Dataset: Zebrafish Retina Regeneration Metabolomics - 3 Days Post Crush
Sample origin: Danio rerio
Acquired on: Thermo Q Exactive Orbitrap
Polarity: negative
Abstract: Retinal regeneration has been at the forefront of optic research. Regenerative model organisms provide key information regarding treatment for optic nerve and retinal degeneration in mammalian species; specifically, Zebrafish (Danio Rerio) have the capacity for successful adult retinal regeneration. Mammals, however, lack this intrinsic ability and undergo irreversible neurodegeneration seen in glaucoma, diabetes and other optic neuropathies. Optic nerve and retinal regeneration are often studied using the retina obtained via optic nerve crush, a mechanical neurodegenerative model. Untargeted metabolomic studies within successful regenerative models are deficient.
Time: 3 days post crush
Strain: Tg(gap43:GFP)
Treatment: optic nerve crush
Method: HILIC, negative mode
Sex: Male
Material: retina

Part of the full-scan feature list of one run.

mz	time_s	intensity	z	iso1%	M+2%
174.040	3	2.2e5	-	-	-
124.006	4	2.1e6	-	-	-
146.045	4	8.9e5	-	-	-
96.969	4	3.7e5	-	-	-
223.933	4	1.3e5	-	-	-
174.946	4	1.2e5	-	-	-
99.925	8	1.0e6	-	-	-
117.932	9	1.3e5	-	-	-
147.029	11	3.1e5	-	-	-
159.942	14	1.1e6	-	-	-
99.925	14	9.7e5	-	-	-
136.891	14	7.9e5	-	-	-
129.055	14	5.5e5	-	-	-
329.153	14	2.4e5	1	20	34
236.106	14	1.1e5	-	-	-
134.046	16	6.7e5	-	-	-
132.922	19	5.3e5	-	-	-
147.029	21	3.0e5	-	-	-
99.925	25	8.8e5	-	-	-
134.017	25	3.6e5	-	-	-
147.029	26	3.0e5	-	-	-
134.046	28	6.5e5	-	-	-
84.008	29	1.4e6	-	-	-
87.002	30	3.3e5	-	-	-
116.930	31	2.9e5	-	-	-
158.943	31	2.4e5	-	-	-
116.931	31	1.5e5	-	-	-
158.944	31	1.2e5	-	-	-
379.253	31	1.1e5	-	-	-
86.006	32	1.6e6	-	-	-
118.926	32	1.4e6	-	-	-
200.858	32	1.8e5	-	-	-
196.864	33	5.0e5	-	-	-
198.861	33	4.4e5	-	-	-
229.089	33	2.8e5	-	-	-
147.029	33	2.6e5	-	-	-
214.077	34	1.7e6	-	-	-
239.068	34	6.1e5	-	-	-
309.174	34	2.2e5	-	-	-
172.940	35	1.2e6	-	-	-
188.049	35	1.1e6	-	-	-
114.023	35	8.4e5	-	-	-
230.941	35	6.9e5	-	-	-
186.049	35	5.8e5	-	-	-
186.041	35	5.1e5	-	-	-
209.085	35	4.6e5	-	-	-
190.049	35	3.5e5	-	-	-
286.968	35	3.2e5	-	-	-
172.018	35	2.5e5	-	-	-
186.040	35	2.3e5	-	-	-
368.971	35	2.1e5	-	-	-
229.945	35	2.0e5	-	-	-
155.873	35	1.6e5	-	-	-
178.880	35	1.1e5	-	-	-
339.201	36	9.0e5	-	-	-
325.185	37	1.7e6	-	-	-
213.964	37	1.7e6	-	-	-
297.154	37	1.7e6	-	-	-
99.925	37	7.1e5	-	-	-
187.007	37	5.8e5	-	-	-
82.029	37	2.7e5	-	-	-
130.956	37	2.4e5	-	-	-
171.027	37	1.4e5	-	-	-
68.995	38	2.2e6	-	-	-
182.866	38	2.0e6	-	-	-
133.991	39	3.8e5	-	-	-
374.246	40	1.8e6	1	19	-
434.267	40	1.6e6	-	-	-
194.988	40	1.0e6	-	-	-
213.911	40	9.3e5	-	-	-
360.183	40	4.3e5	-	-	-
410.223	40	3.4e5	-	-	-
87.720	40	3.2e5	-	-	-
87.719	40	2.4e5	-	-	-
136.990	40	2.1e5	-	-	-
87.717	40	1.0e5	-	-	-
283.110	41	2.2e6	-	-	-
239.060	41	2.2e6	-	-	-
239.129	41	1.6e6	-	-	-
297.107	41	1.3e6	-	-	-
297.048	41	1.0e6	-	-	-
393.279	41	9.5e5	-	-	-
128.948	41	8.6e5	-	-	-
204.062	41	4.2e5	-	-	-
198.002	41	4.0e5	-	-	-
220.098	41	3.6e5	-	-	-
91.879	41	1.6e5	-	-	-
789.473	41	1.2e5	-	-	-
225.062	42	2.1e6	-	-	-
394.344	42	1.5e6	-	-	-
118.926	42	1.1e6	-	-	-
169.086	42	1.1e6	-	-	-
253.218	42	7.8e5	-	-	-
279.234	42	7.4e5	-	-	-
276.125	42	7.2e5	-	-	-
296.343	42	7.0e5	-	-	-
138.019	42	6.8e5	-	-	-
119.975	42	6.7e5	-	-	-
365.247	42	6.5e5	-	-	-
183.102	42	6.4e5	-	-	-
473.219	42	5.9e5	-	-	-
239.093	42	5.3e5	-	-	-
234.907	42	3.7e5	-	-	-
236.905	42	3.6e5	-	-	-
262.109	42	3.0e5	-	-	-
240.060	42	2.9e5	-	-	-
168.030	42	2.7e5	-	-	-
395.275	42	2.6e5	-	-	-
163.028	42	1.6e5	-	-	-
87.721	42	1.5e5	-	-	-
151.039	44	1.5e6	-	-	-
84.008	44	1.2e6	-	-	-
254.059	44	1.1e6	-	-	-
158.060	44	7.8e5	-	-	-
224.028	44	5.9e5	-	-	-
136.891	44	5.6e5	-	-	-
135.044	44	5.3e5	-	-	-
242.039	44	5.3e5	-	-	-
225.025	44	5.1e5	-	-	-
273.135	44	4.7e5	-	-	-
155.071	44	3.4e5	-	-	-
167.037	44	2.7e5	-	-	-
215.020	44	1.8e5	-	-	-
211.097	45	1.3e6	1	14	-
172.040	45	6.7e5	-	-	-
276.088	45	5.8e5	-	-	-
187.023	45	5.5e5	-	-	-
129.055	45	5.5e5	-	-	-
197.082	45	4.9e5	-	-	-
139.039	45	2.8e5	-	-	-
123.044	45	2.2e5	-	-	-
125.060	45	2.2e5	-	-	-
137.060	45	2.1e5	-	-	-
201.077	45	2.0e5	-	-	-
259.119	45	1.5e5	-	-	-
195.066	45	1.3e5	-	-	-
243.124	45	1.2e5	-	-	-
325.166	45	1.1e5	-	-	-
114.001	46	1.6e6	-	-	-
157.050	46	1.0e6	-	-	-
196.025	46	7.2e5	-	-	-
272.093	46	7.2e5	-	-	-
245.103	46	5.3e5	-	-	-
174.056	46	4.8e5	-	-	-
188.935	46	4.8e5	-	-	-
167.107	46	3.4e5	-	-	-
114.019	46	3.2e5	-	-	-
213.150	46	3.1e5	-	-	-
219.060	46	2.9e5	-	-	-
219.103	46	2.1e5	-	-	-
285.135	46	2.0e5	-	-	-
158.942	46	1.8e5	-	-	-
181.050	46	1.8e5	-	-	-
99.044	46	1.8e5	-	-	-
78.985	46	1.7e5	-	-	-
195.102	46	1.7e5	-	-	-
139.076	46	1.7e5	-	-	-
151.076	46	1.7e5	-	-	-
169.123	46	1.5e5	-	-	-
137.891	46	1.5e5	-	-	-
257.176	46	1.5e5	-	-	-
171.066	46	1.4e5	-	-	-
94.980	46	1.3e5	-	-	-
127.076	46	1.2e5	-	-	-
289.999	46	1.1e5	-	-	-
119.061	46	1.1e5	-	-	-
153.030	47	1.0e6	-	-	-
137.024	47	9.3e5	-	-	-
136.891	47	8.8e5	-	-	-
178.020	47	7.5e5	-	-	-
199.134	47	6.7e5	-	-	-
179.028	47	5.0e5	-	-	-
262.959	47	4.5e5	-	-	-
187.036	47	3.3e5	-	-	-
113.974	47	3.1e5	-	-	-
141.091	47	1.6e5	-	-	-
289.993	47	1.5e5	-	-	-
130.943	48	1.1e6	-	-	-
357.095	48	9.5e5	-	-	-
243.900	48	9.2e5	-	-	-
290.969	48	6.7e5	-	-	-
219.033	48	6.0e5	-	-	-
129.091	48	5.3e5	-	-	-
262.073	48	4.5e5	-	-	-
245.895	48	3.7e5	-	-	-
116.920	48	3.6e5	-	-	-
124.983	48	3.1e5	-	-	-
175.981	48	2.3e5	-	-	-
156.963	48	2.2e5	-	-	-
198.904	48	2.0e5	-	-	-
177.908	48	1.5e5	-	-	-
113.925	48	1.5e5	-	-	-
216.880	48	1.5e5	-	-	-
230.049	49	2.3e6	-	-	-
236.005	49	2.2e6	-	-	-
311.187	49	1.1e6	-	-	-
153.091	49	1.1e6	-	-	-
255.088	49	7.6e5	-	-	-
309.171	49	6.3e5	-	-	-
185.118	49	5.9e5	-	-	-
159.919	49	5.5e5	-	-	-
179.071	49	4.9e5	-	-	-
233.030	49	4.6e5	-	-	-
253.145	49	4.5e5	-	-	-
232.925	49	4.3e5	-	-	-
329.153	49	4.0e5	-	-	-
187.037	49	3.5e5	-	-	-
193.087	49	3.2e5	-	-	-
201.113	49	3.1e5	-	-	-
221.155	49	3.1e5	-	-	-
177.092	49	2.6e5	-	-	-
217.878	49	1.8e5	-	-	-
187.097	49	1.7e5	-	-	-
162.939	49	1.7e5	-	-	-
430.209	49	1.5e5	-	-	-
287.003	49	1.5e5	-	-	-
320.099	49	1.4e5	-	-	-
164.986	49	1.2e5	-	-	-
216.034	49	1.1e5	-	-	-
155.107	50	1.8e6	-	-	-
129.996	50	1.7e6	-	-	-
192.992	50	1.4e6	-	-	-
155.034	50	1.3e6	-	-	-
221.082	50	1.2e6	-	-	-
199.025	50	1.1e6	-	-	-
201.149	50	8.9e5	-	-	-
102.001	50	7.4e5	-	-	-
194.046	50	6.4e5	-	-	-
359.224	50	6.2e5	-	-	-
163.076	50	3.4e5	-	-	-
181.087	50	2.5e5	-	-	-
249.150	50	2.5e5	-	-	-
227.093	50	2.4e5	-	-	-
223.134	50	2.4e5	-	-	-
163.911	50	2.4e5	-	-	-
438.214	50	2.3e5	-	-	-
227.129	50	2.0e5	-	-	-
237.113	50	1.7e5	-	-	-
165.996	50	1.6e5	-	-	-
241.145	50	1.3e5	-	-	-
329.234	51	1.0e6	-	-	-
135.044	51	9.5e5	-	-	-
187.134	51	9.1e5	-	-	-
209.118	51	7.2e5	-	-	-
227.041	51	6.7e5	-	-	-
195.935	51	5.4e5	-	-	-
253.013	51	4.7e5	-	-	-
243.990	51	4.6e5	-	-	-
125.096	51	4.2e5	-	-	-
375.219	51	3.5e5	-	-	-
211.134	51	3.4e5	-	-	-
96.008	51	2.4e5	-	-	-
169.017	51	2.2e5	-	-	-
255.010	51	1.9e5	-	-	-
190.051	51	1.8e5	-	-	-
248.042	51	1.5e5	-	-	-
257.140	51	1.2e5	-	-	-
233.103	51	1.2e5	-	-	-
223.098	51	1.1e5	-	-	-
325.203	51	1.0e5	-	-	-
173.118	52	1.6e6	-	-	-
331.029	52	1.1e6	-	-	-
169.087	52	1.1e6	1	9	-
244.898	52	5.9e5	-	-	-
182.046	52	4.2e5	-	-	-
204.068	52	1.9e5	-	-	-
231.944	52	1.9e5	-	-	-
197.963	52	1.5e5	-	-	-
127.002	52	1.3e5	-	-	-
231.124	52	1.2e5	-	-	-
157.086	53	1.3e6	-	-	-
159.102	53	1.1e6	-	-	-
178.051	53	1.0e6	-	-	-
160.937	53	9.5e5	-	-	-
127.039	53	8.2e5	-	-	-
120.019	53	4.2e5	-	-	-
454.209	53	2.8e5	-	-	-
440.230	53	1.8e5	-	-	-
175.124	53	1.3e5	-	-	-
160.914	53	1.2e5	-	-	-
184.001	54	1.8e6	-	-	-
282.011	54	1.4e6	-	-	-
264.000	54	1.2e6	-	-	-
245.990	54	1.0e6	-	-	-
143.071	54	7.5e5	-	-	-
213.113	54	5.0e5	-	-	-
266.054	54	4.5e5	-	-	-
199.097	54	4.3e5	-	-	-
159.066	54	4.2e5	-	-	-
218.039	54	3.8e5	-	-	-
377.234	54	3.6e5	-	-	-
101.023	54	3.5e5	-	-	-
391.214	54	3.1e5	-	-	-
251.016	54	2.7e5	-	-	-
314.998	54	2.5e5	-	-	-
145.086	54	2.5e5	-	-	-
200.986	54	1.8e5	-	-	-
269.140	54	1.8e5	-	-	-
241.108	54	1.5e5	-	-	-
258.865	54	1.3e5	-	-	-
153.868	54	1.2e5	-	-	-
115.039	55	2.3e6	-	-	-
299.003	55	1.9e6	-	-	-
113.023	55	1.4e6	-	-	-
141.018	55	1.4e6	-	-	-
298.042	55	1.4e6	1	9	-
85.028	55	1.3e6	-	-	-
229.113	55	1.3e6	-	-	-
111.008	55	1.2e6	-	-	-
180.066	55	1.1e6	-	-	-
99.008	55	9.7e5	-	-	-
78.918	55	8.5e5	-	-	-
114.019	55	8.1e5	-	-	-
80.916	55	7.7e5	-	-	-
97.028	55	5.0e5	-	-	-
333.008	55	4.9e5	-	-	-
95.013	55	4.9e5	-	-	-
145.014	55	4.6e5	-	-	-
182.993	55	4.5e5	-	-	-
106.040	55	3.8e5	-	-	-
157.014	55	3.2e5	-	-	-
456.225	55	2.9e5	-	-	-
71.013	55	2.8e5	-	-	-
178.844	55	2.7e5	-	-	-
173.009	55	2.2e5	-	-	-
187.061	55	2.1e5	-	-	-
123.008	55	2.1e5	-	-	-
140.011	55	1.9e5	-	-	-
143.034	55	1.9e5	-	-	-
127.003	55	1.8e5	-	-	-
131.034	55	1.7e5	-	-	-
83.013	55	1.7e5	-	-	-
112.015	55	1.4e5	-	-	-
119.061	55	1.3e5	-	-	-
254.982	55	1.1e5	-	-	-
302.052	56	1.6e6	-	-	-
175.024	56	6.9e5	-	-	-
121.040	56	6.1e5	-	-	-
304.032	56	4.9e5	-	-	-
268.011	56	4.7e5	-	-	-
349.040	56	4.1e5	-	-	-
301.131	56	3.1e5	-	-	-
183.934	56	2.6e5	-	-	-
102.063	56	1.3e5	-	-	-
125.035	57	1.8e6	-	-	-
134.046	57	5.6e5	-	-	-
101.980	57	1.7e5	-	-	-
315.147	57	1.1e5	-	-	-
143.107	58	1.9e6	-	-	-
392.167	58	1.2e6	-	-	-
395.141	58	7.7e5	-	-	-
248.080	58	3.4e5	-	-	-
374.328	58	1.9e5	-	-	-
168.999	58	1.8e5	-	-	-
154.098	58	1.3e5	-	-	-
102.055	58	1.1e5	-	-	-
236.972	58	1.1e5	-	-	-
129.018	59	1.7e6	-	-	-
135.894	59	5.1e5	-	-	-
368.122	59	3.9e5	-	-	-
132.899	59	2.4e5	-	-	-
210.025	59	2.3e5	-	-	-
137.891	59	1.7e5	-	-	-
293.055	59	1.0e5	-	-	-
241.083	60	8.8e5	-	-	-
201.906	60	8.1e5	-	-	-
119.946	60	7.0e5	-	-	-
304.079	60	5.2e5	-	-	-
183.067	60	3.1e5	-	-	-
301.105	60	3.1e5	-	-	-
121.943	60	2.3e5	-	-	-
116.971	60	1.3e5	-	-	-
165.837	60	1.0e5	-	-	-
101.060	61	1.9e6	-	-	-
114.933	61	1.5e6	-	-	-
277.060	61	6.7e5	-	-	-
134.865	61	2.1e5	-	-	-
96.969	61	1.1e5	-	-	-
112.016	62	7.7e5	-	-	-
248.027	62	6.8e5	-	-	-
171.976	62	5.8e5	-	-	-
149.993	62	5.3e5	-	-	-
145.050	62	3.5e5	-	-	-
187.037	62	2.6e5	-	-	-
173.973	62	2.0e5	-	-	-
159.066	62	1.4e5	-	-	-
212.075	62	1.3e5	-	-	-
120.037	62	1.1e5	-	-	-
251.024	63	2.3e6	-	-	-
115.023	63	4.4e5	-	-	-
263.024	63	3.3e5	-	-	-
87.718	63	1.6e5	-	-	-
229.042	63	1.6e5	-	-	-
168.978	63	1.2e5	-	-	-
134.072	64	5.6e5	-	-	-
198.995	64	4.8e5	-	-	-
211.018	64	3.2e5	-	-	-
158.935	64	1.8e5	-	-	-
297.067	64	1.1e5	-	-	-
156.944	66	1.6e6	-	-	-
